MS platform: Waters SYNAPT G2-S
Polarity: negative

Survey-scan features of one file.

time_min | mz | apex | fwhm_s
4.53 | 333.191 | 3.3e2 | 10
4.53 | 387.002 | 3.2e2 | 5
4.53 | 363.076 | 3.1e2 | 13
4.53 | 259.028 | 3.1e2 | 25
4.55 | 198.113 | 3.1e3 | 5
4.55 | 321.010 | 1.8e3 | 29
4.55 | 433.114 | 1.2e3 | 6
4.55 | 403.161 | 1.2e3 | 7
4.55 | 551.269 | 1.0e3 | 5
4.55 | 153.092 | 7.7e2 | 4
4.55 | 545.286 | 5.3e2 | 4
4.55 | 212.092 | 5.1e2 | 3
4.55 | 346.132 | 4.7e2 | 12
4.55 | 539.229 | 4.5e2 | 6
4.55 | 509.220 | 3.4e2 | 8
4.55 | 365.161 | 3.1e2 | 11
4.55 | 238.108 | 2.7e2 | 4
4.56 | 383.171 | 3.5e3 | 5
4.56 | 473.073 | 3.2e3 | 7
4.56 | 455.276 | 2.0e3 | 5
4.56 | 171.102 | 1.8e3 | 6
4.56 | 365.018 | 1.2e3 | 34
4.56 | 319.140 | 1.1e3 | 6
4.56 | 431.192 | 1.1e3 | 6
4.56 | 267.123 | 1.1e3 | 6
4.56 | 493.233 | 8.5e2 | 5
4.56 | 297.040 | 8.0e2 | 6
4.56 | 317.197 | 5.0e2 | 9
4.56 | 363.164 | 4.9e2 | 9
4.56 | 442.117 | 3.7e2 | 5
4.56 | 509.225 | 3.7e2 | 9
4.56 | 226.031 | 2.7e2 | 5
4.56 | 265.119 | 2.7e2 | 10
4.56 | 313.166 | 2.7e2 | 33
4.56 | 360.147 | 2.6e2 | 13
4.58 | 505.099 | 4.7e3 | 6
4.58 | 435.224 | 3.2e3 | 5
4.58 | 411.191 | 2.5e3 | 5
4.58 | 329.066 | 2.1e3 | 6
4.58 | 457.188 | 1.6e3 | 5
4.58 | 286.038 | 1.4e3 | 5
4.58 | 231.123 | 1.3e3 | 10
4.58 | 714.202 | 8.9e2 | 7
4.58 | 427.154 | 8.0e2 | 5
4.58 | 426.147 | 6.7e2 | 7
4.58 | 363.167 | 5.9e2 | 24
4.58 | 220.097 | 5.0e2 | 5
4.58 | 215.128 | 4.8e2 | 6
4.58 | 107.050 | 4.3e2 | 22
4.58 | 364.177 | 2.9e2 | 12
4.61 | 395.164 | 3.7e3 | 6
4.61 | 254.101 | 2.8e3 | 7
4.61 | 316.072 | 1.4e3 | 7
4.61 | 393.159 | 8.8e2 | 8
4.61 | 380.175 | 7.1e2 | 23
4.61 | 289.165 | 4.4e2 | 23
4.61 | 270.064 | 4.4e2 | 5
4.61 | 299.022 | 3.3e2 | 8
4.61 | 295.130 | 3.2e2 | 22
4.63 | 285.171 | 2.9e3 | 4
4.63 | 463.243 | 1.3e3 | 5
4.63 | 465.199 | 9.0e2 | 5
4.63 | 441.179 | 7.3e2 | 8
4.63 | 549.254 | 6.0e2 | 3
4.63 | 461.203 | 5.8e2 | 6
4.63 | 359.171 | 4.7e2 | 4
4.63 | 221.078 | 3.8e2 | 12
4.63 | 157.123 | 3.0e2 | 4
4.64 | 433.208 | 3.0e3 | 5
4.64 | 271.062 | 7.5e2 | 44
4.64 | 185.118 | 6.3e2 | 7
4.64 | 283.155 | 4.8e2 | 5
4.66 | 331.115 | 1.2e3 | 5
4.66 | 179.071 | 5.3e2 | 5
4.66 | 525.034 | 4.4e2 | 9
4.66 | 165.092 | 4.3e2 | 5
4.66 | 245.140 | 3.8e2 | 4
4.66 | 443.191 | 3.7e2 | 9
4.66 | 352.021 | 3.4e2 | 10
4.68 | 514.235 | 2.7e3 | 8
4.68 | 219.139 | 2.5e3 | 5
4.68 | 419.099 | 1.9e3 | 5
4.68 | 335.148 | 5.5e2 | 4
4.68 | 379.140 | 4.5e2 | 9
4.68 | 309.029 | 4.2e2 | 5
4.70 | 563.178 | 3.0e3 | 4
4.70 | 243.102 | 2.5e3 | 4
4.70 | 247.058 | 2.5e3 | 5
4.70 | 282.135 | 1.5e3 | 6
4.70 | 329.101 | 1.2e3 | 5
4.70 | 137.096 | 9.3e2 | 5
4.70 | 217.123 | 6.7e2 | 5
4.70 | 181.087 | 6.7e2 | 5
4.70 | 201.113 | 5.9e2 | 8
4.70 | 387.001 | 4.2e2 | 21
4.70 | 391.072 | 3.8e2 | 4
4.70 | 207.066 | 3.8e2 | 5
4.70 | 349.186 | 3.5e2 | 8
4.71 | 387.202 | 2.5e3 | 5
4.71 | 199.097 | 2.0e3 | 5
